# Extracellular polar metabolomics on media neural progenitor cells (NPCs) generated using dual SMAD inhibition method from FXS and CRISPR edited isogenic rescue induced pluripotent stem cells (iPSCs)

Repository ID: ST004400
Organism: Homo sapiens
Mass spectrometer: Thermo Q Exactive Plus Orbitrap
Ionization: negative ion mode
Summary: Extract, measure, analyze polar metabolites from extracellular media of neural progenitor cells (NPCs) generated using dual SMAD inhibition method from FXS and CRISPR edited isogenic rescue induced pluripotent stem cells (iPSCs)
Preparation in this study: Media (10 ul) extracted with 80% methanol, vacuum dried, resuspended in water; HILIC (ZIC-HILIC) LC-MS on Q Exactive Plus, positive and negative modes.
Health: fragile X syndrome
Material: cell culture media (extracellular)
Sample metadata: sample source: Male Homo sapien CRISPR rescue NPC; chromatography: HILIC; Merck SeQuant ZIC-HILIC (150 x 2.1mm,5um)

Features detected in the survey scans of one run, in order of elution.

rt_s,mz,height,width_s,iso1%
251,246.099,9.4e4,7,-
251,180.041,9.2e4,16,-
251,141.029,9.0e4,6,-
251,88.011,8.3e4,17,-
251,126.030,8.1e4,14,-
251,216.052,7.8e4,9,-
252,90.026,8.4e4,11,-
252,167.045,6.6e4,12,-
252,277.018,6.5e4,11,-
252,188.082,5.8e4,10,-
254,189.033,1.2e5,19,-
254,144.066,8.4e4,13,-
254,137.986,7.2e4,14,-
255,148.039,6.2e4,10,-
255,120.032,5.8e4,6,-
256,394.066,9.1e4,24,15
256,472.044,6.5e4,24,-
257,132.011,4.3e5,16,-
257,97.028,3.8e5,189,-
257,224.005,1.3e5,18,-
257,187.081,9.8e4,26,-
257,127.039,8.9e4,73,-
257,125.071,7.2e4,16,-
258,155.045,1.0e5,46,-
258,160.070,7.1e4,6,-
260,305.978,1.3e5,13,-
260,326.038,1.2e5,22,12
261,112.970,1.6e5,14,-
261,97.003,1.4e5,11,-
261,221.060,1.2e5,13,-
261,108.977,1.1e5,23,-
261,137.071,1.1e5,57,-
261,219.044,9.9e4,19,-
261,186.041,9.1e4,24,-
261,249.055,6.3e5,20,8
263,140.045,1.5e5,33,-
263,94.040,1.2e5,23,-
263,92.032,1.2e5,22,-
263,178.072,9.3e4,22,-
263,93.044,9.0e4,9,-
